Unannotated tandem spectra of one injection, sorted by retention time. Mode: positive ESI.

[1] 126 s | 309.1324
- abundant [above 40% of base peak]: 309.1329
- less abundant [10-40%]: 307.2544,307.1467,259.0095,251.0929,221.1550,169.0473,156.9514,155.0694,141.9355,137.1038,137.0096,136.0592,130.8945,122.0140,84.9610
- low abundance [below 10%]: 247.1460,238.1505,193.0178,192.9344,165.0101,153.0018

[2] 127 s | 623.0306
- abundant [above 40% of base peak]: 623.0338,540.0082,475.9958,393.9695,245.9392
- less abundant [10-40%]: 558.0200,477.9945,455.9886,413.9711,331.9525,329.9576,290.9232,289.9420,267.9403,252.9274,248.9214,247.9341,246.9203,229.9205,228.9066,227.9296,125.9892

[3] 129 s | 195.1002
- abundant [above 40% of base peak]: 195.0995,152.9647,135.0448
- less abundant [10-40%]: 187.8871,179.0925,173.0825,170.9702,168.0977,164.0831,160.0911,153.1393,139.0800,138.9482,132.9604,123.0424,121.0665,119.0357,117.0562,109.0652,101.9342,97.9892,83.0838

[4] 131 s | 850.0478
- abundant [above 40% of base peak]: 807.9970
- less abundant [10-40%]: 850.0467,809.0087,675.9778
- low abundance [below 10%]: 695.9839,693.9824,655.9681,563.9719,543.9638,359.9312,250.9073,249.9144,245.9339,243.9403,233.8999,230.9308,227.9258,212.9122,183.9517,175.9861,165.9424,144.0607

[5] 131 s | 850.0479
- abundant [above 40% of base peak]: 807.9982
- less abundant [10-40%]: 850.0510,809.0066,675.9815
- low abundance [below 10%]: 810.0005,451.9452,299.9291,245.9368,236.9581,229.9208,228.9087,227.9267,215.9673,175.9881

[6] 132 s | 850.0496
- abundant [above 40% of base peak]: 808.0010
- less abundant [10-40%]: 850.0494,809.0047
- low abundance [below 10%]: 695.9863,675.9734,615.7581,563.9637,543.9664,348.9714,319.9271,317.9327,245.9402,243.9377,227.9320,220.9631,173.9890

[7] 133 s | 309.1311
- abundant [above 40% of base peak]: 309.1316
- less abundant [10-40%]: 307.2296,273.0786,271.2103,259.8530,235.9592,235.1706,224.0776,206.9468,203.8713,191.0765,182.9895,179.0381,162.1398,161.1352,141.1050,138.0063,137.0957,137.0072,132.0181,131.0874,123.0762

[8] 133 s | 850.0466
- abundant [above 40% of base peak]: 808.0002
- less abundant [10-40%]: 850.0495,809.0070
- low abundance [below 10%]: 810.0024,675.9958,655.9757,563.9703,391.9389,299.9278,249.9093,248.9183,247.9336,245.9377,227.9251

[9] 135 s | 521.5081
- abundant [above 40% of base peak]: 498.4914,451.4898
- less abundant [10-40%]: 507.4971,498.9897,442.4884,295.2447,246.9172,218.0645,193.0166,162.0042,119.9973,95.0095
- low abundance [below 10%]: 500.4904,450.0289,424.4911,365.8394,354.9513,306.8014,292.2375,171.9821,146.0969,101.0611

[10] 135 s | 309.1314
- abundant [above 40% of base peak]: 309.1292
- less abundant [10-40%]: 257.1576,240.0548,237.0685,230.1483,222.0230,207.1151,167.0056,163.1112,152.9543,148.0636,142.0810,121.0145,119.0860,117.0207,113.0903,109.0997,84.0441
- low abundance [below 10%]: 193.1257,138.0070,132.9657,85.0262

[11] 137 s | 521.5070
- abundant [above 40% of base peak]: 507.5044,498.4936,442.4830,395.4821
- less abundant [10-40%]: 500.4906,499.0000,451.4865,443.8450,442.9913,424.9389,386.8074,386.2326,362.6881,347.9362,342.9197,286.9025,274.9755,273.9436,241.9720,229.9197,194.0496,115.0853

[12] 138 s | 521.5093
- abundant [above 40% of base peak]: 507.4955,498.4946
- less abundant [10-40%]: 519.0248,516.5033,507.9997,499.4993,498.9904,489.2741,480.4814,451.4913,442.4795,413.4468,395.9902,395.4873,389.0098,264.8570,255.1303,249.8978,229.9207,183.0296,140.0609,136.0761

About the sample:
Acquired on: maXis
Sample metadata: run type: blank; method: maXis
Study: UCSF E lenta cultures of 30 isolates
Tags: culture
Accession: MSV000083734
